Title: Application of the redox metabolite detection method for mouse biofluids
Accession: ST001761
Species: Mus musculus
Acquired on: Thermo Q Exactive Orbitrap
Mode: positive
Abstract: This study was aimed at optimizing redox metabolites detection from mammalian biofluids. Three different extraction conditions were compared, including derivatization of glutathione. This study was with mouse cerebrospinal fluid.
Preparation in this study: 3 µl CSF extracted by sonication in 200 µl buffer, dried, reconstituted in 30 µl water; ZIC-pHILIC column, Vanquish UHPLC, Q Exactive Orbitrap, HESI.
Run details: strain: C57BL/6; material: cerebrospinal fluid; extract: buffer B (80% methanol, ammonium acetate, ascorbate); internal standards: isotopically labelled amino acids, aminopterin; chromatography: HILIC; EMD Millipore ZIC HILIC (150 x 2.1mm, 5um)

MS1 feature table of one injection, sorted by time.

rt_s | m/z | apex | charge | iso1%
818 | 437.344 | 2.9e4 | - | -
818 | 362.210 | 2.9e4 | - | -
818 | 278.247 | 2.4e4 | - | -
818 | 170.117 | 2.3e4 | - | -
818 | 160.181 | 2.2e4 | - | -
818 | 251.046 | 2.1e4 | - | -
818 | 175.112 | 2.1e4 | - | -
818 | 374.062 | 2.0e4 | - | -
818 | 256.983 | 1.8e4 | - | -
818 | 116.107 | 1.7e4 | - | -
818 | 124.076 | 1.6e4 | - | -
821 | 244.932 | 3.6e4 | - | -
821 | 198.112 | 3.3e4 | - | -
821 | 317.149 | 3.0e4 | - | -
821 | 125.107 | 2.7e4 | - | -
821 | 118.068 | 2.2e4 | - | -
821 | 250.050 | 2.2e4 | - | -
821 | 422.865 | 2.2e4 | - | -
821 | 118.050 | 2.0e4 | - | -
821 | 128.070 | 1.9e4 | - | -
823 | 266.914 | 3.2e4 | - | -
823 | 340.881 | 2.8e4 | - | -
825 | 294.206 | 1.9e4 | - | -
825 | 121.101 | 1.6e4 | - | -
827 | 202.068 | 7.5e4 | - | -
827 | 203.053 | 5.1e4 | - | -
827 | 98.984 | 3.8e4 | - | -
827 | 113.071 | 3.6e4 | - | -
827 | 214.180 | 3.6e4 | - | -
827 | 83.060 | 3.3e4 | - | -
827 | 312.167 | 3.3e4 | - | -
827 | 244.190 | 3.2e4 | - | -
827 | 444.331 | 2.9e4 | - | -
827 | 350.326 | 2.8e4 | - | -
827 | 759.219 | 2.6e4 | - | -
827 | 372.065 | 2.5e4 | - | -
827 | 167.081 | 2.4e4 | - | -
827 | 188.129 | 2.4e4 | - | -
827 | 439.219 | 2.2e4 | - | -
827 | 358.979 | 2.1e4 | - | -
827 | 210.196 | 2.1e4 | - | -
827 | 297.057 | 2.0e4 | - | -
827 | 212.164 | 1.9e4 | - | -
827 | 374.856 | 1.8e4 | - | -
829 | 424.362 | 3.0e4 | - | -
829 | 180.087 | 2.6e4 | - | -
829 | 180.110 | 2.4e4 | - | -
829 | 164.128 | 2.3e4 | - | -
829 | 218.895 | 2.3e4 | - | -
829 | 184.181 | 2.3e4 | - | -
829 | 72.081 | 1.9e4 | - | -
829 | 215.164 | 1.9e4 | - | -
829 | 374.062 | 1.8e4 | - | -
832 | 570.456 | 2.4e4 | - | -
832 | 239.128 | 2.1e4 | - | -
832 | 159.157 | 1.7e4 | - | -
832 | 189.148 | 1.6e4 | - | -
834 | 121.040 | 3.8e4 | - | -
834 | 394.352 | 2.9e4 | - | -
834 | 193.122 | 2.6e4 | - | -
834 | 305.268 | 2.4e4 | - | -
834 | 100.039 | 2.1e4 | - | -
834 | 164.920 | 1.6e4 | - | -
834 | 304.936 | 1.5e4 | - | -
836 | 197.153 | 2.6e4 | - | -
838 | 139.050 | 5.2e4 | - | -
838 | 125.038 | 2.6e4 | - | -
840 | 438.378 | 4.5e4 | - | -
840 | 240.142 | 3.0e4 | - | -
840 | 261.120 | 2.9e4 | - | -
840 | 588.446 | 2.0e4 | - | -
840 | 250.891 | 1.7e4 | - | -
842 | 185.092 | 4.1e4 | - | -
842 | 156.138 | 3.8e4 | - | -
842 | 156.077 | 2.8e4 | - | -
842 | 336.310 | 2.4e4 | - | -
842 | 362.210 | 2.1e4 | - | -
842 | 155.081 | 2.1e4 | - | -
842 | 180.087 | 2.0e4 | - | -
842 | 143.081 | 1.9e4 | - | -
842 | 614.482 | 1.8e4 | - | -
842 | 448.349 | 1.8e4 | - | -
842 | 304.299 | 1.6e4 | - | -
842 | 275.257 | 1.5e4 | - | -
842 | 202.917 | 1.4e4 | - | -
843 | 557.246 | 5.6e4 | - | -
843 | 251.046 | 2.8e4 | - | -
843 | 118.068 | 2.6e4 | - | -
843 | 230.175 | 2.1e4 | - | -
843 | 196.105 | 2.1e4 | - | -
843 | 362.897 | 2.0e4 | - | -
843 | 297.040 | 2.0e4 | - | -
843 | 200.128 | 1.9e4 | - | -
843 | 159.157 | 1.7e4 | - | -
845 | 266.078 | 2.7e4 | - | -
845 | 189.148 | 2.4e4 | - | -
845 | 181.122 | 2.2e4 | - | -
845 | 137.096 | 2.1e4 | - | -
845 | 142.134 | 2.0e4 | - | -
845 | 686.200 | 1.7e4 | - | -
846 | 169.094 | 5.9e4 | - | -
846 | 129.102 | 4.7e4 | - | -
846 | 231.069 | 4.4e4 | - | -
846 | 177.109 | 3.1e4 | - | -
846 | 327.077 | 2.8e4 | - | -
846 | 201.160 | 2.6e4 | - | -
846 | 512.415 | 2.5e4 | - | -
846 | 439.219 | 2.0e4 | - | -
846 | 422.337 | 1.8e4 | - | -
846 | 171.959 | 1.7e4 | - | -
846 | 344.227 | 1.6e4 | - | -
846 | 221.074 | 1.5e4 | - | -
848 | 493.349 | 3.1e4 | - | -
848 | 535.264 | 2.9e4 | - | -
848 | 84.081 | 2.9e4 | - | -
848 | 209.074 | 2.7e4 | - | -
848 | 708.487 | 2.6e4 | - | -
848 | 164.128 | 2.5e4 | - | -
848 | 239.083 | 2.5e4 | - | -
848 | 488.300 | 2.5e4 | - | -
848 | 141.066 | 2.1e4 | - | -
848 | 452.880 | 1.9e4 | - | -
848 | 267.112 | 1.9e4 | - | -
848 | 131.107 | 1.7e4 | - | -
848 | 166.134 | 1.7e4 | - | -
848 | 120.089 | 1.6e4 | - | -
848 | 121.076 | 1.6e4 | - | -
848 | 211.952 | 1.6e4 | - | -
849 | 448.290 | 4.1e4 | - | -
849 | 268.103 | 4.0e4 | - | -
849 | 415.211 | 3.8e4 | - | -
849 | 154.123 | 3.7e4 | - | -
849 | 322.294 | 3.3e4 | - | -
849 | 277.179 | 2.2e4 | - | -
849 | 358.200 | 2.2e4 | - | -
849 | 117.102 | 2.1e4 | - | -
849 | 293.174 | 1.9e4 | - | -
849 | 139.086 | 1.7e4 | - | -
849 | 146.165 | 1.7e4 | - | -
849 | 417.039 | 1.7e4 | - | -
849 | 272.258 | 1.6e4 | - | -
849 | 74.079 | 1.5e4 | - | -
849 | 118.065 | 1.4e4 | - | -
851 | 199.091 | 4.5e4 | - | -
851 | 332.005 | 2.7e4 | - | -
851 | 266.914 | 2.6e4 | - | -
851 | 445.119 | 2.5e4 | - | -
851 | 338.341 | 2.1e4 | - | -
851 | 166.046 | 1.8e4 | - | -
851 | 476.321 | 1.7e4 | - | -
851 | 124.076 | 1.7e4 | - | -
851 | 472.339 | 1.7e4 | - | -
851 | 364.136 | 1.6e4 | - | -
851 | 202.933 | 1.6e4 | - | -
851 | 155.154 | 1.5e4 | - | -
852 | 98.984 | 3.8e4 | - | -
852 | 468.388 | 2.9e4 | - | -
852 | 115.075 | 2.6e4 | - | -
852 | 163.112 | 2.0e4 | - | -
852 | 180.102 | 2.0e4 | - | -
852 | 137.116 | 1.9e4 | - | -
854 | 124.041 | 2.7e4 | - | -
854 | 118.050 | 2.2e4 | - | -
854 | 278.247 | 2.1e4 | - | -
854 | 193.159 | 2.0e4 | - | -
854 | 195.138 | 1.7e4 | - | -
854 | 227.200 | 1.5e4 | - | -
855 | 355.154 | 2.5e4 | - | -
855 | 136.112 | 1.6e4 | - | -
855 | 79.021 | 1.6e4 | - | -
857 | 150.128 | 3.5e4 | - | -
857 | 173.165 | 3.4e4 | - | -
857 | 136.076 | 1.9e4 | - | -
858 | 212.164 | 2.6e4 | - | -
858 | 239.128 | 2.6e4 | - | -
858 | 240.096 | 1.9e4 | - | -
858 | 550.217 | 1.9e4 | - | -
858 | 278.902 | 1.5e4 | - | -
860 | 358.979 | 2.7e4 | - | -
860 | 125.038 | 2.5e4 | - | -
860 | 221.117 | 1.6e4 | - | -
860 | 414.849 | 1.6e4 | - | -
862 | 492.404 | 3.6e4 | - | -
862 | 435.300 | 3.5e4 | - | -
862 | 98.984 | 3.4e4 | - | -
862 | 126.066 | 2.3e4 | - | -
862 | 556.440 | 1.9e4 | - | -
862 | 431.383 | 1.9e4 | - | -
862 | 120.089 | 1.8e4 | - | -
863 | 226.097 | 2.4e4 | - | -
863 | 217.107 | 2.4e4 | - | -
863 | 157.086 | 1.7e4 | - | -
863 | 112.039 | 1.6e4 | - | -
863 | 165.090 | 1.4e4 | - | -
865 | 155.081 | 2.0e4 | - | -
865 | 159.113 | 1.4e4 | - | -
866 | 758.219 | 3.8e4 | - | -
866 | 106.086 | 2.5e4 | - | -
866 | 400.253 | 2.2e4 | - | -
866 | 129.066 | 2.0e4 | - | -
